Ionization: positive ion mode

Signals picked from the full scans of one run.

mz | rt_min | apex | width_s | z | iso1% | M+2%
155.039 | 2.66 | 2.1e1 | 2 | - | - | -
143.959 | 2.66 | 9.1e0 | 6 | - | - | -
171.063 | 2.67 | 1.7e1 | 4 | - | - | -
184.095 | 2.71 | 1.1e1 | 3 | - | - | -
158.006 | 2.71 | 3.0e1 | 6 | - | - | -
404.131 | 2.72 | 2.6e1 | 6 | - | - | -
156.967 | 2.75 | 1.1e1 | 3 | - | - | -
186.952 | 2.77 | 2.2e1 | 5 | - | - | -
112.968 | 2.77 | 1.5e1 | 5 | - | - | -
130.971 | 2.79 | 5.1e1 | 31 | - | - | -
159.031 | 2.79 | 2.7e1 | 7 | - | - | -
308.085 | 2.79 | 1.7e1 | 4 | - | - | -
110.021 | 2.79 | 1.3e1 | 9 | - | - | -
259.036 | 2.85 | 5.0e1 | 2 | - | - | -
111.988 | 2.85 | 1.2e1 | 12 | - | - | -
231.962 | 2.86 | 9.1e0 | 3 | - | - | -
100.515 | 2.87 | 7.1e0 | 5 | - | - | -
141.964 | 2.88 | 3.7e1 | 16 | - | - | -
130.013 | 2.88 | 1.8e1 | 13 | - | - | -
128.952 | 2.90 | 2.8e1 | 4 | - | - | -
158.004 | 2.91 | 3.7e1 | 11 | - | - | -
229.152 | 2.96 | 1.5e1 | 4 | - | - | -
186.955 | 2.97 | 2.9e1 | 11 | - | - | -
115.967 | 2.97 | 9.1e0 | 10 | - | - | -
182.961 | 2.97 | 7.1e0 | 3 | - | - | -
116.982 | 2.98 | 7.1e0 | 7 | - | - | -
117.939 | 3.02 | 8.1e0 | 5 | - | - | -
102.020 | 3.04 | 1.9e1 | 17 | - | - | -
117.943 | 3.04 | 9.1e0 | 5 | - | - | -
502.096 | 3.05 | 1.9e1 | 4 | - | - | -
159.968 | 3.05 | 6.4e0 | 6 | - | - | -
206.042 | 3.07 | 1.3e1 | 2 | - | - | -
111.983 | 3.08 | 1.1e1 | 6 | - | - | -
149.046 | 3.09 | 9.0e0 | 4 | - | - | -
229.146 | 3.10 | 4.3e1 | 4 | - | - | -
235.138 | 3.10 | 3.7e1 | 4 | - | - | -
758.137 | 3.11 | 1.4e1 | 5 | - | - | -
143.961 | 3.11 | 7.1e0 | 2 | - | - | -
141.963 | 3.12 | 3.8e1 | 5 | - | - | -
117.937 | 3.12 | 7.1e0 | 4 | - | - | -
130.013 | 3.13 | 1.3e1 | 3 | - | - | -
294.139 | 3.14 | 7.1e0 | 2 | - | - | -
700.111 | 3.15 | 4.7e1 | 3 | - | - | -
110.027 | 3.15 | 1.4e1 | 5 | - | - | -
208.947 | 3.15 | 9.1e0 | 3 | - | - | -
139.967 | 3.15 | 7.1e0 | 3 | - | - | -
186.959 | 3.16 | 2.5e1 | 5 | - | - | -
288.192 | 3.16 | 9.1e0 | 3 | - | - | -
116.979 | 3.16 | 7.1e0 | 7 | - | - | -
141.960 | 3.17 | 3.9e1 | 6 | - | - | -
110.021 | 3.17 | 1.3e1 | 10 | - | - | -
223.099 | 3.19 | 2.4e1 | 3 | - | - | -
171.994 | 3.19 | 8.1e0 | 5 | - | - | -
192.063 | 3.20 | 1.4e1 | 3 | - | - | -
130.017 | 3.20 | 1.2e1 | 3 | - | - | -
102.021 | 3.21 | 1.5e1 | 8 | - | - | -
100.512 | 3.21 | 7.1e0 | 5 | - | - | -
143.960 | 3.21 | 7.1e0 | 3 | - | - | -
406.121 | 3.23 | 5.4e1 | 2 | - | - | -
113.067 | 3.23 | 2.3e1 | 3 | 1 | 9 | -
743.131 | 3.24 | 1.0e1 | 8 | - | - | -
166.095 | 3.25 | 8.1e0 | 3 | - | - | -
154.998 | 3.25 | 7.1e0 | 5 | - | - | -
149.960 | 3.26 | 7.1e0 | 5 | - | - | -
182.972 | 3.27 | 9.1e0 | 3 | - | - | -
130.011 | 3.28 | 1.8e1 | 6 | - | - | -
113.969 | 3.29 | 5.5e1 | 36 | - | - | -
158.007 | 3.29 | 3.6e1 | 9 | - | - | -
596.070 | 3.29 | 9.1e0 | 3 | - | - | -
236.940 | 3.29 | 8.1e0 | 7 | - | - | -
117.932 | 3.30 | 8.1e0 | 5 | - | - | -
114.974 | 3.31 | 1.4e1 | 12 | - | - | -
112.023 | 3.32 | 1.1e1 | 2 | - | - | -
141.960 | 3.33 | 3.7e1 | 9 | - | - | -
102.013 | 3.35 | 9.1e0 | 8 | - | - | -
112.975 | 3.36 | 7.1e0 | 4 | - | - | -
145.081 | 3.37 | 9.9e0 | 5 | - | - | -
154.987 | 3.38 | 8.1e0 | 5 | - | - | -
128.956 | 3.39 | 5.0e1 | 49 | - | - | -
169.983 | 3.39 | 1.2e1 | 4 | - | - | -
117.945 | 3.39 | 8.1e0 | 4 | - | - | -
389.221 | 3.40 | 7.0e0 | 4 | - | - | -
156.963 | 3.41 | 8.1e0 | 4 | - | - | -
158.003 | 3.42 | 3.6e1 | 12 | - | - | -
202.952 | 3.42 | 7.9e0 | 2 | - | - | -
110.026 | 3.43 | 1.3e1 | 4 | - | - | -
100.514 | 3.43 | 1.1e1 | 5 | - | - | -
102.019 | 3.45 | 2.5e1 | 8 | - | - | -
111.988 | 3.45 | 1.2e1 | 4 | - | - | -
145.927 | 3.46 | 1.0e1 | 4 | - | - | -
130.011 | 3.48 | 1.2e1 | 4 | - | - | -
139.992 | 3.48 | 8.8e0 | 3 | - | - | -
186.953 | 3.49 | 2.4e1 | 4 | - | - | -
158.008 | 3.50 | 3.6e1 | 9 | - | - | -
112.022 | 3.50 | 1.0e1 | 7 | - | - | -
113.970 | 3.51 | 5.9e1 | 15 | - | - | -
611.124 | 3.51 | 5.9e1 | 4 | - | - | -
110.021 | 3.53 | 1.3e1 | 11 | - | - | -
130.168 | 3.53 | 6.7e0 | 4 | - | - | -
117.939 | 3.54 | 7.1e0 | 5 | - | - | -
